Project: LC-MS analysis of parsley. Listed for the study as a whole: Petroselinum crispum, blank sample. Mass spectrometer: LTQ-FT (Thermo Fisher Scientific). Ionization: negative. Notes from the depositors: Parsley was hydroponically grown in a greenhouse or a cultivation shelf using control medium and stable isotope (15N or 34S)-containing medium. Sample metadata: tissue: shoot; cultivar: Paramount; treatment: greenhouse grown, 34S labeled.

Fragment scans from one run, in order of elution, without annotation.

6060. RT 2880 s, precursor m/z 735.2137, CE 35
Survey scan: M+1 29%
+++ (> 33 %) at m/z 563.1428.
++ (8–33 %) at m/z 269.0848 545.1935 717.3746.
+ (≤ 8 %) at m/z 591.3361.

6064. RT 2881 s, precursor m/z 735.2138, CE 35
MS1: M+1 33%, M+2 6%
+++ (> 33 %) at m/z 563.1674.
++ (8–33 %) at m/z 269.1619 545.2554 717.2731.
+ (≤ 8 %) at m/z 591.3117.

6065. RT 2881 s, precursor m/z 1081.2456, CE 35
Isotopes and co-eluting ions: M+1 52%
+++ (> 33 %) at m/z 323.2751 649.2794 690.3094 754.9634 769.3784 896.4994 919.5170 1037.1707 1049.4911 1063.3131.

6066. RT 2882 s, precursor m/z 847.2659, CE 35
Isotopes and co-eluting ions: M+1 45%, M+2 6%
+++ (> 33 %) at m/z 431.0138 671.3367 766.5463 802.4584 803.2913 828.2187 829.3306.
++ (8–33 %) at m/z 519.1541 670.3307 801.1524.

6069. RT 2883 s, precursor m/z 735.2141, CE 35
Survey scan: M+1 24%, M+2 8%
+++ (> 33 %) at m/z 563.1738.
++ (8–33 %) at m/z 269.0648 545.1234 717.2590.
+ (≤ 8 %) at m/z 591.3654.

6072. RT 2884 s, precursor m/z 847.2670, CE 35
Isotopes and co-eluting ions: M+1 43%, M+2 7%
+++ (> 33 %) at m/z 431.0981 671.2170 802.0709 803.5126 828.4517 829.3612.
++ (8–33 %) at m/z 519.3793 669.9649 802.8147 815.1701.

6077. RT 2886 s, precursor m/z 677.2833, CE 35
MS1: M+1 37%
+++ (> 33 %) at m/z 617.2651 659.2048.
++ (8–33 %) at m/z 520.1996 645.2820.
+ (≤ 8 %) at m/z 585.2645 627.3546 644.2411.

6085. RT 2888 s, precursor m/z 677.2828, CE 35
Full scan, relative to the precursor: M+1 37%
+++ (> 33 %) at m/z 617.3219 659.3050.
++ (8–33 %) at m/z 520.3076 585.3435 627.3323 645.3554.

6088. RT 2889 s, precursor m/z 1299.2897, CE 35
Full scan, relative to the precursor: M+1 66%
+++ (> 33 %) at m/z 1122.6218 1268.1927.
++ (8–33 %) at m/z 443.3584.

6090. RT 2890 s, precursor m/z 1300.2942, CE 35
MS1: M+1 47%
+++ (> 33 %) at m/z 752.8201 1281.3077.
++ (8–33 %) at m/z 904.3335 1030.2678 1300.2915.

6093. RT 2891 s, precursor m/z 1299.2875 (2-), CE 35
+++ (> 33 %) at m/z 451.8289 1044.4108 1238.0520.

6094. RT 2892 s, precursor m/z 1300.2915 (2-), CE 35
+++ (> 33 %) at m/z 519.2878 963.4257 980.2048 1873.2213.

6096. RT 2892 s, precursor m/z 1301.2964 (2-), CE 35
+++ (> 33 %) at m/z 942.0668 1231.9535 1264.3567.
++ (8–33 %) at m/z 605.1941 819.0991 908.3481 933.2487 1125.6501 1238.5453 1283.5608.

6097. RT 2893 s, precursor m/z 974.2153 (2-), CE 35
+++ (> 33 %) at m/z 929.8088 930.5057.
++ (8–33 %) at m/z 688.3323 820.3716 931.2573 956.3939.
+ (≤ 8 %) at m/z 573.7683 647.1713 718.3849 794.2352.

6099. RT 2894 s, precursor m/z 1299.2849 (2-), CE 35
+++ (> 33 %) at m/z 1105.7859 1254.6703.
++ (8–33 %) at m/z 1148.0842.

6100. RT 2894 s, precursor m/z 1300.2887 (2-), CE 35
+++ (> 33 %) at m/z 605.0931 986.2474.
++ (8–33 %) at m/z 403.3024 477.2916 682.5766.

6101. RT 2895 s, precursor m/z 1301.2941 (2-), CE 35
+++ (> 33 %) at m/z 1025.5743 1080.1404 1093.5280.

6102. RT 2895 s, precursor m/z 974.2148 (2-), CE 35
+++ (> 33 %) at m/z 573.9470 842.0356.

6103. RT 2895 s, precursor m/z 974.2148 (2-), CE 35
+++ (> 33 %) at m/z 797.4343 930.3886.
++ (8–33 %) at m/z 955.8587 957.2192.

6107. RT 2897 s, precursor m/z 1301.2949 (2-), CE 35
+++ (> 33 %) at m/z 605.0845 606.1970.
++ (8–33 %) at m/z 1211.7876 1238.5991 1255.3395.
+ (≤ 8 %) at m/z 1125.6561 1241.9506.

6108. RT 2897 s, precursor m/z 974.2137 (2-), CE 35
+++ (> 33 %) at m/z 448.2994 751.3375 955.4236.

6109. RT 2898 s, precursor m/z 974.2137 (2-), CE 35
+++ (> 33 %) at m/z 625.4570 777.4202.

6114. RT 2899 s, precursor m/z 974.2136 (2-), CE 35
+++ (> 33 %) at m/z 913.1290 955.4639.

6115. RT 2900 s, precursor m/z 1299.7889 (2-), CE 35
+++ (> 33 %) at m/z 605.1924.
+ (≤ 8 %) at m/z 648.6971 1210.5491.

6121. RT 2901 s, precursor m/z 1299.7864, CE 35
+++ (> 33 %) at m/z 605.1672.
+ (≤ 8 %) at m/z 648.8344 1210.7224 1254.6898.

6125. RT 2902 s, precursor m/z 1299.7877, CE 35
+++ (> 33 %) at m/z 605.1926.
+ (≤ 8 %) at m/z 1254.5607.

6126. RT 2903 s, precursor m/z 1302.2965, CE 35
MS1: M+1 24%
+++ (> 33 %) at m/z 607.1399.

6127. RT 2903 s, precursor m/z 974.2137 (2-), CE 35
+++ (> 33 %) at m/z 313.3165.

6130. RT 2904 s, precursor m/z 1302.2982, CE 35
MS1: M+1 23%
+++ (> 33 %) at m/z 565.1439 1273.9606 1282.9310.

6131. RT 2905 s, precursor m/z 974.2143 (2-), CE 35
+++ (> 33 %) at m/z 625.4229.
++ (8–33 %) at m/z 606.9765.

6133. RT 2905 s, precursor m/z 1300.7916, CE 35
+++ (> 33 %) at m/z 605.2211 606.2560.
+ (≤ 8 %) at m/z 1211.6550 1255.8591.

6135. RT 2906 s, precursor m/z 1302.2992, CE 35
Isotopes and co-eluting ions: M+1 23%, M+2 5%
+++ (> 33 %) at m/z 607.2169 1228.5792 1282.3268.

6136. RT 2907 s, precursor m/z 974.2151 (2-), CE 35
+++ (> 33 %) at m/z 625.4432 914.6971.

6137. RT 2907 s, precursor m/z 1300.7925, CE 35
+++ (> 33 %) at m/z 605.1688 606.1667.
++ (8–33 %) at m/z 1211.6263.
+ (≤ 8 %) at m/z 648.8232 649.8857 1255.8823.

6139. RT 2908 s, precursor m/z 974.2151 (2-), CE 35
+++ (> 33 %) at m/z 608.3012 625.4941.

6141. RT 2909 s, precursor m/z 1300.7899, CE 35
+++ (> 33 %) at m/z 605.1680 606.2466.
++ (8–33 %) at m/z 1211.5823.
+ (≤ 8 %) at m/z 649.8138 1255.7222.

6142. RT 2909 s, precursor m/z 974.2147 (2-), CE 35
+++ (> 33 %) at m/z 626.1118 957.1174.

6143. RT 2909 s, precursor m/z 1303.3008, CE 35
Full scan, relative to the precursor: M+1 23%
+++ (> 33 %) at m/z 607.0317 1071.7522.

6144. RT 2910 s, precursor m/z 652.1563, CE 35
+++ (> 33 %) at m/z 475.3375 476.2542.
++ (8–33 %) at m/z 608.3627 609.3055 616.4496 634.3201.

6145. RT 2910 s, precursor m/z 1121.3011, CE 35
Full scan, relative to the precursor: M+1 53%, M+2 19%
+++ (> 33 %) at m/z 1102.1313.

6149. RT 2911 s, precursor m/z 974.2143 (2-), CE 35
+++ (> 33 %) at m/z 325.2976 897.1761.

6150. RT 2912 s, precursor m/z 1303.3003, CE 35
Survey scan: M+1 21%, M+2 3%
+++ (> 33 %) at m/z 607.3479 650.2656.

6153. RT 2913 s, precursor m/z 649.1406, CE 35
+++ (> 33 %) at m/z 475.3560.
++ (8–33 %) at m/z 302.0196 519.3890.
+ (≤ 8 %) at m/z 555.4046 588.4723 633.2646.

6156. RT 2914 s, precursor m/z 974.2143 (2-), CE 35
+++ (> 33 %) at m/z 367.0075.
++ (8–33 %) at m/z 385.0049.

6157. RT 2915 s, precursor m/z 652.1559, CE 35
+++ (> 33 %) at m/z 475.3267 622.2886.
++ (8–33 %) at m/z 358.1365 476.2829 601.4389 607.1698 608.0268.

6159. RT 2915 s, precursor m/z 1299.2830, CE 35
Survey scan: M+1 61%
+++ (> 33 %) at m/z 605.1846 1210.9529.

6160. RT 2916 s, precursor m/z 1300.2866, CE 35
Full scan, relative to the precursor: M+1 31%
+++ (> 33 %) at m/z 605.1073 606.3470 1195.7620.

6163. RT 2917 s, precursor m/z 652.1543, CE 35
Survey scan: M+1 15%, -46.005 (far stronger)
+++ (> 33 %) at m/z 475.3324.
++ (8–33 %) at m/z 315.0945 357.0890 476.4801 490.3179 519.1022 529.6286 559.5753 591.7554 632.8901.

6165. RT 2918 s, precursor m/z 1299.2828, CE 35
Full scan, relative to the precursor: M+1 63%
+++ (> 33 %) at m/z 648.5375.
++ (8–33 %) at m/z 605.3275.

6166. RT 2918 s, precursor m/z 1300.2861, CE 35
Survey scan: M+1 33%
+++ (> 33 %) at m/z 605.1780.
++ (8–33 %) at m/z 606.2175 1211.3127.
+ (≤ 8 %) at m/z 563.0720 648.8932 1212.4702.

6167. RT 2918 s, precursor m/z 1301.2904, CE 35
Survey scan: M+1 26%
+++ (> 33 %) at m/z 605.2807 605.8873 606.5658.
++ (8–33 %) at m/z 455.1134 647.3497 648.9230 1211.3999 1255.7037.

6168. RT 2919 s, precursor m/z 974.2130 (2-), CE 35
+++ (> 33 %) at m/z 843.4803 956.4553.

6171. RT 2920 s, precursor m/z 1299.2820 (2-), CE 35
+++ (> 33 %) at m/z 604.9421.

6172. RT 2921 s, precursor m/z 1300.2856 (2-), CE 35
+++ (> 33 %) at m/z 605.2278.

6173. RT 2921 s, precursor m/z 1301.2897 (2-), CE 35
+++ (> 33 %) at m/z 605.2258 606.2789.
++ (8–33 %) at m/z 1211.7970 1255.8472.
+ (≤ 8 %) at m/z 564.2375 648.7731.

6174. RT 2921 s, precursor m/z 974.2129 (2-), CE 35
+++ (> 33 %) at m/z 402.5431.

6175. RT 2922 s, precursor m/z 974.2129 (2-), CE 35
+++ (> 33 %) at m/z 618.4659 680.7642.

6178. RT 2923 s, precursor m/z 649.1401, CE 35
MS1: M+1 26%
+++ (> 33 %) at m/z 605.3121.
+ (≤ 8 %) at m/z 589.2203.

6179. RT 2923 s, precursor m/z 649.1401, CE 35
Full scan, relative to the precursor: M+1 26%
+++ (> 33 %) at m/z 469.8189 487.4939 590.2634 606.2963 627.7242 631.4360 632.5659.
++ (8–33 %) at m/z 395.1765 536.5353 607.4399.

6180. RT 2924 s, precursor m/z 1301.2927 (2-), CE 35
+++ (> 33 %) at m/z 605.2479 606.2607.
+ (≤ 8 %) at m/z 648.8003 649.8101 1211.3796.

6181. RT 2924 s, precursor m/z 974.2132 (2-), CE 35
+++ (> 33 %) at m/z 648.4542 797.4109 821.8839.

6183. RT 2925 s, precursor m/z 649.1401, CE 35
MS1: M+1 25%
+++ (> 33 %) at m/z 605.2814.
++ (8–33 %) at m/z 569.4479 604.6749 631.3803.

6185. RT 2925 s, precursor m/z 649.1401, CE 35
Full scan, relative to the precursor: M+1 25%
+++ (> 33 %) at m/z 606.1300.
++ (8–33 %) at m/z 297.2269 335.1944 473.3396 524.3074 547.4183 604.8886 614.3984 631.3467.
+ (≤ 8 %) at m/z 323.1792.

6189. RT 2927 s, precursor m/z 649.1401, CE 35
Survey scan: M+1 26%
+++ (> 33 %) at m/z 605.2297.
++ (8–33 %) at m/z 631.2656.

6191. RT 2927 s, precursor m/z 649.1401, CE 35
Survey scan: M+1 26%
+++ (> 33 %) at m/z 235.0920 300.1370 470.4789 487.3157 588.1653 606.0427 606.7676 614.2382 631.7903 632.5816.

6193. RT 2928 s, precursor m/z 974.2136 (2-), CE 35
+++ (> 33 %) at m/z 625.2717 843.6144.

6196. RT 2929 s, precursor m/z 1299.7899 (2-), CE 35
+++ (> 33 %) at m/z 605.2412.
+ (≤ 8 %) at m/z 648.8906 1210.6243.

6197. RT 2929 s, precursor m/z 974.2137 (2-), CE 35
+++ (> 33 %) at m/z 553.2541 625.6136 661.5099 662.2286 667.4479 704.4003.

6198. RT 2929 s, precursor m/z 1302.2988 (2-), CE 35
+++ (> 33 %) at m/z 605.2305 606.1926 607.2711.
++ (8–33 %) at m/z 608.2343 650.7299 1214.6562 1256.5752.
+ (≤ 8 %) at m/z 965.1774 1284.3257.

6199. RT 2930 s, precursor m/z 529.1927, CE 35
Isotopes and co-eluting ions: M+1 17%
+++ (> 33 %) at m/z 190.9607 397.3316 487.3550 488.2098 493.4885 511.4652.
++ (8–33 %) at m/z 235.1024 275.2529 427.4471 500.3741.

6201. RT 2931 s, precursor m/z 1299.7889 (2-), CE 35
+++ (> 33 %) at m/z 605.1461.
+ (≤ 8 %) at m/z 648.7300 1210.7107.

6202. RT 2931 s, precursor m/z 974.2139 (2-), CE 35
+++ (> 33 %) at m/z 625.2368 667.2722 753.7214 798.6492 871.5448 913.6147.
++ (8–33 %) at m/z 559.3158 923.5229.

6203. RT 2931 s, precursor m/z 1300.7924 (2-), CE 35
+++ (> 33 %) at m/z 605.2539 606.2941.
+ (≤ 8 %) at m/z 1211.7690 1255.6106.

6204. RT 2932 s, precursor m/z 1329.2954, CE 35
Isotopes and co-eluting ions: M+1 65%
+++ (> 33 %) at m/z 606.1992 634.4628 635.5544 636.3201 946.6985 1045.2710 1132.7056.
++ (8–33 %) at m/z 1076.6670.

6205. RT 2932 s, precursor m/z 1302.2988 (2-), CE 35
+++ (> 33 %) at m/z 1284.3353.

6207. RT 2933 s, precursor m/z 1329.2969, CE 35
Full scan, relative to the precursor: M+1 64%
+++ (> 33 %) at m/z 920.1870 1172.6016.
++ (8–33 %) at m/z 959.4690 1297.6487.

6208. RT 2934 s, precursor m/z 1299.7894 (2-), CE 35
+++ (> 33 %) at m/z 605.2772.

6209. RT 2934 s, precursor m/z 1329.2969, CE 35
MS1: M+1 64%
+++ (> 33 %) at m/z 605.2445 635.1442.
+ (≤ 8 %) at m/z 679.0719.

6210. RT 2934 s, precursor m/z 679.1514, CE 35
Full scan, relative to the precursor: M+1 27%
+++ (> 33 %) at m/z 635.2503.

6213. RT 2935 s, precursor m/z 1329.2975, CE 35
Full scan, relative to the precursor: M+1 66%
+++ (> 33 %) at m/z 841.5559 954.4473 1092.8628.

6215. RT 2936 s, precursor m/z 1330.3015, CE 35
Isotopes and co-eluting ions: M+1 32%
+++ (> 33 %) at m/z 605.2111 635.1293.
+ (≤ 8 %) at m/z 593.0269 678.8499 1284.5974.

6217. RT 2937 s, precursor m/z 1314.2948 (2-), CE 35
+++ (> 33 %) at m/z 1296.5734.
++ (8–33 %) at m/z 1293.8033.

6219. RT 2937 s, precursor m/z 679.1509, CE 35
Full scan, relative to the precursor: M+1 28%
+++ (> 33 %) at m/z 635.1351 660.0901.
++ (8–33 %) at m/z 467.0906 503.2593 582.5601.
+ (≤ 8 %) at m/z 438.3486 470.0618 472.2070 485.3480 516.6816.

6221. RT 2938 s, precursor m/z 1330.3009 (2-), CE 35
+++ (> 33 %) at m/z 605.2373 635.2491.
++ (8–33 %) at m/z 678.8868 1240.8250.
+ (≤ 8 %) at m/z 1284.9738.

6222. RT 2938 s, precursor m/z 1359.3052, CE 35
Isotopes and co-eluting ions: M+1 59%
+++ (> 33 %) at m/z 477.2946.

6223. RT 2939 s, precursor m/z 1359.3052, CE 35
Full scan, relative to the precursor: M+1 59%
+++ (> 33 %) at m/z 635.2473.
++ (8–33 %) at m/z 679.3282 1314.6144 1315.9369 1319.5735.

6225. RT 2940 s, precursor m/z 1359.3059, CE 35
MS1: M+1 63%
+++ (> 33 %) at m/z 1155.8495 1314.5408.

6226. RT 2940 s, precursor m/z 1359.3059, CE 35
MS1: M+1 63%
+++ (> 33 %) at m/z 635.1947.
+ (≤ 8 %) at m/z 678.6568.

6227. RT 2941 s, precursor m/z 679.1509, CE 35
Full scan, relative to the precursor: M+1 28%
+++ (> 33 %) at m/z 635.1722.

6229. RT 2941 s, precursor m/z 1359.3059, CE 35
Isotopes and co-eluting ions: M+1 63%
+++ (> 33 %) at m/z 635.2123 636.2466.
++ (8–33 %) at m/z 678.6674.
+ (≤ 8 %) at m/z 679.8336.

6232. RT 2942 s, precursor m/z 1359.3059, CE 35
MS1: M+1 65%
+++ (> 33 %) at m/z 1129.3489 1214.4692.

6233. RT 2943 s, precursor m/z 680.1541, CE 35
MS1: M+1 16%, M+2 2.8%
+++ (> 33 %) at m/z 636.1817.
++ (8–33 %) at m/z 635.1970.

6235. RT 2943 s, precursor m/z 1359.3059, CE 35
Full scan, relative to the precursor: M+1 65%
+++ (> 33 %) at m/z 635.0879 636.2616.
++ (8–33 %) at m/z 1271.7776 1315.7534.
+ (≤ 8 %) at m/z 679.0874 1230.0845.

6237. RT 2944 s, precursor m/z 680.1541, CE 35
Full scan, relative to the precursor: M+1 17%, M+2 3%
+++ (> 33 %) at m/z 636.3185.
++ (8–33 %) at m/z 503.3023.
+ (≤ 8 %) at m/z 649.4486 661.3049 662.4769.

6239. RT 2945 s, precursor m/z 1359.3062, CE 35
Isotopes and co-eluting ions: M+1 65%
+++ (> 33 %) at m/z 635.1562 636.2994.
++ (8–33 %) at m/z 679.1791.
+ (≤ 8 %) at m/z 1315.7949.

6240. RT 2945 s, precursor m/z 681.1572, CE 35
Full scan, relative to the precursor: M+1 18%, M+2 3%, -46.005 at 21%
+++ (> 33 %) at m/z 636.2885.
++ (8–33 %) at m/z 505.3458 601.4613 621.0882 637.2176 645.5229 662.7182 663.5693.
+ (≤ 8 %) at m/z 504.0769 519.4113.

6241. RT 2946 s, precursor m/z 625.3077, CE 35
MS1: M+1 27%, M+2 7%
+++ (> 33 %) at m/z 449.3087.
++ (8–33 %) at m/z 563.3394 607.3585.

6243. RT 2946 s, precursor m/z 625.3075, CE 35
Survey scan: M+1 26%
+++ (> 33 %) at m/z 449.3234.
++ (8–33 %) at m/z 563.4258 607.3652.

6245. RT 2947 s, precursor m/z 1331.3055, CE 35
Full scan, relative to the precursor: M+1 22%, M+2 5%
+++ (> 33 %) at m/z 1292.0090 1311.8317 1313.3569.
++ (8–33 %) at m/z 710.3660 826.4142 844.3731 1007.5507 1244.0736 1269.2148 1312.4346.

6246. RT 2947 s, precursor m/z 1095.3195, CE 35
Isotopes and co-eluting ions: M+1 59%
+++ (> 33 %) at m/z 825.3549 919.7578.

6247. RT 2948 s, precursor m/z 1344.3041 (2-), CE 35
+++ (> 33 %) at m/z 663.7885 865.1864 1284.2935 1312.4070 1325.8945.

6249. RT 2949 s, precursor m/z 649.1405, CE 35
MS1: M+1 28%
+++ (> 33 %) at m/z 473.2531 605.0510 631.1405.
++ (8–33 %) at m/z 299.1430 437.2460 486.7288 543.2113 589.5240 607.3802 613.5047.

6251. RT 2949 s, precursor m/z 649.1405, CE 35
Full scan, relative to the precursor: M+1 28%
+++ (> 33 %) at m/z 472.1906 473.4608 631.3832.
++ (8–33 %) at m/z 284.1518 325.0107 505.2476 548.3353 572.4483 605.2211 632.5239.

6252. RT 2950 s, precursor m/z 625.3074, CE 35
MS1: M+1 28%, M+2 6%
+++ (> 33 %) at m/z 449.3310.
++ (8–33 %) at m/z 563.4268 607.4258.

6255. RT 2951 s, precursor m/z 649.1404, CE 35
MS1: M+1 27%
+++ (> 33 %) at m/z 299.1642 473.4125 589.3468 630.4504 631.1974.
++ (8–33 %) at m/z 468.1221 472.5709 516.1562 517.4373 607.3002.

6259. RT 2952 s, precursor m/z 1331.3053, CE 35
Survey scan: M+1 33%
+++ (> 33 %) at m/z 1298.1738 1311.9722.
++ (8–33 %) at m/z 649.7777 650.4789 792.8428 845.6612 1222.5969 1238.0585 1286.2224 1287.3682.

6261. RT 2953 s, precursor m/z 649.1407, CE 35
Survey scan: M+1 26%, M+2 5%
+++ (> 33 %) at m/z 284.1412 299.1774 315.2645 471.8973 473.2870 586.3014 607.2928.
++ (8–33 %) at m/z 341.0162 604.2172 630.5018.

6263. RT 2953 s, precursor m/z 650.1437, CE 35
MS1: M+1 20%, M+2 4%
+++ (> 33 %) at m/z 473.3508 505.5610 631.2982.
++ (8–33 %) at m/z 300.1852 426.3972 516.8733 588.2320 590.3310 606.2293 607.2081.

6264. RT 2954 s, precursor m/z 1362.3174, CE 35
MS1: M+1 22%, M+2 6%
+++ (> 33 %) at m/z 636.1356 659.0023 1318.3525.
++ (8–33 %) at m/z 680.1246 1299.2661.

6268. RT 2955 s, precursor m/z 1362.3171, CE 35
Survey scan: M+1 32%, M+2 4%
+++ (> 33 %) at m/z 636.4087 637.4493 1019.2334.
++ (8–33 %) at m/z 577.3464 678.7751 682.5444 1316.6670.

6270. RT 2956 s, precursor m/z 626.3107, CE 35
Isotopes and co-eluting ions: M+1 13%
+++ (> 33 %) at m/z 449.3267 450.3702.
++ (8–33 %) at m/z 564.3518 608.3209.
+ (≤ 8 %) at m/z 432.3849 563.3058 582.4460.

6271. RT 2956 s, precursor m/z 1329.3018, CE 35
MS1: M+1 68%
+++ (> 33 %) at m/z 844.4929 1311.8040.

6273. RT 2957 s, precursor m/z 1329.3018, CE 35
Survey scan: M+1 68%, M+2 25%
+++ (> 33 %) at m/z 473.3631 635.2483 648.2086 840.8929 911.2552 1071.2512 1146.5840 1252.6375 1284.1487 1292.4844.

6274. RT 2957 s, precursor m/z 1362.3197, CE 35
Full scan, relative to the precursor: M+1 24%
+++ (> 33 %) at m/z 1057.7811.

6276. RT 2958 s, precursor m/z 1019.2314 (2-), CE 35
+++ (> 33 %) at m/z 855.4382 975.6851.

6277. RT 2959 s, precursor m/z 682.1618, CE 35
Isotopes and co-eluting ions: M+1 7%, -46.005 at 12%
+++ (> 33 %) at m/z 637.2054.
++ (8–33 %) at m/z 636.4774 638.2824 663.4048.
+ (≤ 8 %) at m/z 545.0694 635.2859 664.4197.

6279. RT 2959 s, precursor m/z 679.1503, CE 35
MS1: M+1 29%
+++ (> 33 %) at m/z 635.1790.

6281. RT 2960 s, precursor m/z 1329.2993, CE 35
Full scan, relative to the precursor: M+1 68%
+++ (> 33 %) at m/z 402.5438.
